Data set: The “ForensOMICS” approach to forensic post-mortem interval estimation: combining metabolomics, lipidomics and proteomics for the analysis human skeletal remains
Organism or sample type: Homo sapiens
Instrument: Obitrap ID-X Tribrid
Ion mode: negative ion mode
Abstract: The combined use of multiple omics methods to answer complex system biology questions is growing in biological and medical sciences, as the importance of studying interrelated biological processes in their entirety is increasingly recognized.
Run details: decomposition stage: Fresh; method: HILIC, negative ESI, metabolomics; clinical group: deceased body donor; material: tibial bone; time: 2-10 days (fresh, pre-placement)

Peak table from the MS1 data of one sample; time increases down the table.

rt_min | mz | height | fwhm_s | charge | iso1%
7.13 | 1012.700 | 7.9e4 | 14 | - | -
7.13 | 514.891 | 7.9e4 | 13 | - | -
7.13 | 835.588 | 7.9e4 | 9 | - | -
7.13 | 904.613 | 7.3e4 | 6 | - | -
7.13 | 809.609 | 7.2e4 | 4 | - | -
7.13 | 839.620 | 7.2e4 | 6 | - | -
7.13 | 878.594 | 7.1e4 | 8 | - | -
7.13 | 531.348 | 6.8e4 | 3 | - | -
7.13 | 739.534 | 6.8e4 | 17 | - | -
7.13 | 775.532 | 6.3e4 | 5 | 1 | 71
7.13 | 1036.768 | 6.0e4 | 5 | - | -
7.13 | 903.653 | 5.8e4 | 16 | - | -
7.13 | 725.555 | 5.4e4 | 8 | - | -
7.13 | 877.590 | 5.3e4 | 4 | - | -
7.13 | 898.622 | 5.0e4 | 7 | - | -
7.13 | 377.243 | 4.8e4 | 19 | - | -
7.13 | 897.618 | 4.7e4 | 11 | - | -
7.13 | 643.525 | 4.5e4 | 4 | - | -
7.13 | 871.593 | 4.4e4 | 5 | - | -
7.13 | 824.592 | 4.3e4 | 5 | - | -
7.13 | 582.879 | 4.1e4 | 27 | - | -
7.14 | 379.278 | 1.6e5 | 10 | - | -
7.14 | 1013.702 | 1.4e5 | 8 | - | -
7.14 | 446.904 | 1.2e5 | 34 | - | -
7.14 | 955.607 | 8.8e4 | 6 | - | -
7.14 | 746.570 | 8.7e4 | 7 | - | -
7.14 | 452.921 | 7.5e4 | 30 | - | -
7.14 | 372.900 | 5.9e4 | 22 | - | -
7.14 | 949.587 | 5.8e4 | 5 | - | -
7.14 | 508.874 | 5.0e4 | 15 | - | -
7.14 | 1009.694 | 4.3e4 | 22 | 1 | 101
7.14 | 1023.594 | 4.2e4 | 6 | - | -
7.14 | 445.220 | 4.1e4 | 5 | - | -
7.15 | 378.917 | 2.0e5 | 20 | - | -
7.15 | 865.638 | 2.0e5 | 8 | 1 | 74
7.15 | 616.505 | 5.7e4 | 5 | - | -
7.15 | 520.908 | 4.8e4 | 26 | - | -
7.15 | 698.520 | 4.0e4 | 4 | - | -
7.16 | 812.581 | 9.8e4 | 6 | - | -
7.16 | 384.933 | 9.2e4 | 34 | - | -
7.16 | 762.562 | 6.4e4 | 9 | - | -
7.16 | 617.509 | 5.3e4 | 4 | - | -
7.17 | 786.562 | 1.5e5 | 6 | 1 | 39
7.17 | 600.518 | 7.9e4 | 4 | - | -
7.17 | 802.553 | 7.5e4 | 6 | - | -
7.17 | 1018.726 | 6.9e4 | 13 | - | -
7.17 | 1034.756 | 5.5e4 | 27 | - | -
7.17 | 838.601 | 5.5e4 | 8 | - | -
7.17 | 534.282 | 5.2e4 | 12 | - | -
7.17 | 876.662 | 4.6e4 | 8 | - | -
7.17 | 590.490 | 4.1e4 | 4 | - | -
7.17 | 722.511 | 3.9e4 | 5 | - | -
7.18 | 1065.778 | 2.2e5 | 23 | - | -
7.18 | 913.635 | 1.9e5 | 6 | - | -
7.18 | 801.549 | 8.9e4 | 8 | - | -
7.18 | 1067.717 | 7.9e4 | 9 | - | -
7.18 | 591.461 | 5.3e4 | 5 | - | -
7.18 | 903.611 | 3.9e4 | 17 | - | -
7.19 | 559.306 | 4.8e4 | 32 | - | -
7.19 | 781.573 | 4.6e4 | 10 | - | -
7.19 | 960.679 | 3.9e4 | 3 | - | -
7.20 | 667.514 | 1.2e5 | 5 | 1 | 44
7.20 | 981.623 | 5.9e4 | 6 | 1 | 46
7.21 | 767.565 | 1.4e5 | 5 | - | -
7.21 | 892.656 | 1.2e5 | 21 | - | -
7.21 | 914.639 | 1.2e5 | 6 | - | -
7.21 | 830.621 | 5.2e4 | 8 | - | -
7.21 | 854.592 | 4.6e4 | 13 | - | -
7.22 | 1066.781 | 1.7e5 | 23 | - | -
7.22 | 723.567 | 9.7e4 | 6 | - | -
7.22 | 1030.685 | 6.7e4 | 15 | - | -
7.22 | 751.571 | 4.8e4 | 6 | - | -
7.22 | 491.400 | 4.6e4 | 4 | - | -
7.22 | 1075.673 | 4.4e4 | 10 | - | -
7.23 | 843.632 | 1.6e5 | 8 | - | -
7.23 | 767.528 | 5.2e4 | 7 | 1 | 62
7.23 | 676.390 | 3.8e4 | 13 | - | -
7.24 | 790.589 | 8.3e4 | 7 | - | -
7.24 | 837.605 | 4.3e4 | 12 | - | -
7.25 | 636.480 | 1.8e5 | 5 | 1 | 37
7.25 | 607.504 | 1.0e5 | 6 | 1 | 46
7.25 | 932.715 | 1.0e5 | 6 | - | -
7.25 | 753.586 | 8.8e4 | 4 | 1 | 35
7.25 | 862.607 | 8.1e4 | 12 | - | -
7.25 | 519.389 | 6.5e4 | 20 | - | -
7.25 | 730.328 | 4.0e4 | 9 | - | -
7.26 | 451.309 | 1.7e5 | 111 | - | -
7.26 | 761.516 | 1.1e5 | 6 | - | -
7.26 | 781.544 | 4.9e4 | 6 | - | -
7.26 | 606.322 | 4.7e4 | 15 | - | -
7.26 | 536.197 | 4.4e4 | 4 | - | -
7.27 | 683.544 | 2.2e5 | 8 | 1 | 48
7.27 | 662.501 | 4.3e4 | 5 | - | -
7.28 | 863.619 | 7.4e4 | 8 | - | -
7.28 | 671.501 | 4.8e4 | 4 | - | -
7.29 | 875.619 | 1.6e5 | 5 | 1 | 52
7.29 | 772.374 | 7.0e4 | 12 | - | -
7.29 | 1139.899 | 5.5e4 | 5 | - | -
7.29 | 633.341 | 5.0e4 | 15 | - | -
7.29 | 866.590 | 4.2e4 | 13 | - | -
7.29 | 758.573 | 4.1e4 | 5 | - | -
7.30 | 615.493 | 1.8e5 | 5 | 1 | 32
7.30 | 712.480 | 1.1e5 | 6 | 1 | 68
7.30 | 666.490 | 8.4e4 | 6 | 1 | 40
7.30 | 637.513 | 5.7e4 | 5 | - | -
7.30 | 870.629 | 3.9e4 | 5 | - | -
7.31 | 763.597 | 2.0e5 | 5 | 1 | 37
7.31 | 552.497 | 7.7e4 | 5 | - | -
7.31 | 741.549 | 7.6e4 | 6 | 1 | 47
7.31 | 958.726 | 6.5e4 | 8 | - | -
7.32 | 1029.682 | 9.6e4 | 12 | - | -
7.32 | 888.662 | 4.9e4 | 5 | - | -
7.32 | 929.669 | 4.2e4 | 6 | - | -
7.33 | 773.376 | 4.5e4 | 12 | - | -
7.34 | 804.604 | 1.1e5 | 5 | - | -
7.34 | 901.635 | 1.0e5 | 6 | 1 | 66
7.34 | 787.531 | 1.0e5 | 6 | - | -
7.34 | 960.676 | 6.1e4 | 23 | - | -
7.35 | 836.628 | 1.9e5 | 6 | - | -
7.35 | 977.684 | 1.6e5 | 10 | - | -
7.35 | 369.157 | 1.4e5 | 120 | - | -
7.35 | 887.660 | 8.5e4 | 6 | - | -
7.35 | 783.555 | 6.7e4 | 16 | - | -
7.35 | 727.533 | 4.6e4 | 4 | - | -
7.35 | 421.279 | 4.5e4 | 6 | - | -
7.35 | 856.565 | 4.0e4 | 4 | - | -
7.36 | 1027.758 | 1.2e5 | 16 | 1 | 63
7.36 | 594.508 | 1.2e5 | 6 | 1 | 39
7.36 | 1055.698 | 1.0e5 | 15 | - | -
7.36 | 914.682 | 6.5e4 | 18 | - | -
7.36 | 877.596 | 5.7e4 | 10 | 1 | 60
7.36 | 891.652 | 1.9e5 | 30 | - | -
7.36 | 789.546 | 1.6e5 | 6 | 1 | 42
7.36 | 915.690 | 1.4e5 | 12 | 1 | 57
7.36 | 1024.771 | 1.2e5 | 17 | - | -
7.36 | 857.646 | 8.8e4 | 20 | - | -
7.36 | 521.492 | 8.7e4 | 6 | - | -
7.36 | 932.688 | 5.5e4 | 4 | - | -
7.36 | 560.347 | 5.2e4 | 30 | - | -
7.36 | 582.508 | 4.9e4 | 11 | - | -
7.36 | 904.693 | 4.7e4 | 19 | - | -
7.36 | 446.261 | 4.5e4 | 4 | - | -
7.36 | 439.282 | 4.4e4 | 11 | - | -
7.37 | 777.547 | 1.2e5 | 5 | - | -
7.37 | 908.514 | 1.2e5 | 5 | 1 | 49
7.37 | 918.670 | 1.1e5 | 23 | - | -
7.37 | 982.518 | 5.0e4 | 5 | - | -
7.37 | 1052.724 | 4.2e4 | 5 | - | -
7.37 | 836.515 | 3.8e4 | 4 | - | -
7.38 | 1050.786 | 1.7e5 | 24 | - | -
7.38 | 914.531 | 1.6e5 | 6 | 1 | 53
7.38 | 851.658 | 1.4e5 | 9 | - | -
7.38 | 814.594 | 1.1e5 | 6 | - | -
7.38 | 1056.701 | 8.1e4 | 13 | - | -
7.38 | 726.385 | 6.2e4 | 34 | - | -
7.38 | 976.502 | 6.2e4 | 5 | - | -
7.38 | 855.608 | 5.9e4 | 6 | 1 | 81
7.38 | 531.371 | 5.3e4 | 41 | - | -
7.38 | 784.557 | 4.8e4 | 10 | - | -
7.38 | 563.429 | 4.5e4 | 5 | - | -
7.38 | 797.591 | 4.4e4 | 3 | - | -
7.38 | 830.524 | 4.2e4 | 3 | - | -
7.39 | 1023.767 | 1.7e5 | 18 | - | -
7.39 | 768.529 | 1.3e5 | 6 | - | -
7.39 | 955.606 | 5.2e4 | 6 | - | -
7.39 | 770.528 | 5.2e4 | 6 | - | -
7.40 | 917.667 | 2.0e5 | 24 | - | -
7.40 | 755.529 | 7.2e4 | 5 | - | -
7.41 | 807.558 | 5.5e4 | 3 | - | -
7.41 | 808.562 | 4.6e4 | 5 | - | -
7.42 | 827.560 | 1.0e5 | 8 | 1 | 40
7.42 | 958.708 | 7.8e4 | 7 | - | -
7.42 | 932.716 | 7.4e4 | 7 | - | -
7.42 | 776.532 | 5.7e4 | 5 | - | -
7.43 | 793.581 | 2.2e5 | 10 | 1 | 70
7.43 | 1017.755 | 4.9e4 | 16 | - | -
7.44 | 911.569 | 2.4e5 | 6 | 1 | 50
7.44 | 913.635 | 1.9e5 | 6 | 1 | 53
7.44 | 837.642 | 1.8e5 | 7 | 1 | 62
7.44 | 1011.763 | 1.7e5 | 22 | - | -
7.44 | 905.551 | 1.7e5 | 6 | 1 | 42
7.44 | 738.585 | 1.7e5 | 5 | - | -
7.44 | 815.563 | 1.4e5 | 9 | 1 | 64
7.44 | 769.534 | 6.9e4 | 8 | - | -
7.44 | 1002.516 | 6.2e4 | 7 | 1 | 58
7.44 | 865.584 | 6.2e4 | 15 | - | -
7.44 | 1019.739 | 6.1e4 | 3 | - | -
7.44 | 1067.849 | 5.1e4 | 6 | 1 | 66
7.45 | 765.569 | 2.2e5 | 6 | - | -
7.45 | 530.368 | 1.4e5 | 64 | - | -
7.45 | 686.427 | 9.8e4 | 24 | - | -
7.45 | 979.555 | 6.8e4 | 7 | 1 | 50
7.46 | 940.547 | 2.3e5 | 6 | 1 | 53
7.46 | 794.545 | 1.9e5 | 7 | 1 | 56
7.46 | 715.569 | 1.7e5 | 6 | 1 | 48
7.46 | 934.530 | 1.7e5 | 6 | 1 | 69
7.46 | 833.552 | 8.1e4 | 5 | - | -
7.46 | 973.538 | 6.9e4 | 5 | 1 | 66
7.46 | 767.528 | 5.9e4 | 7 | - | -
7.46 | 864.621 | 4.6e4 | 12 | - | -
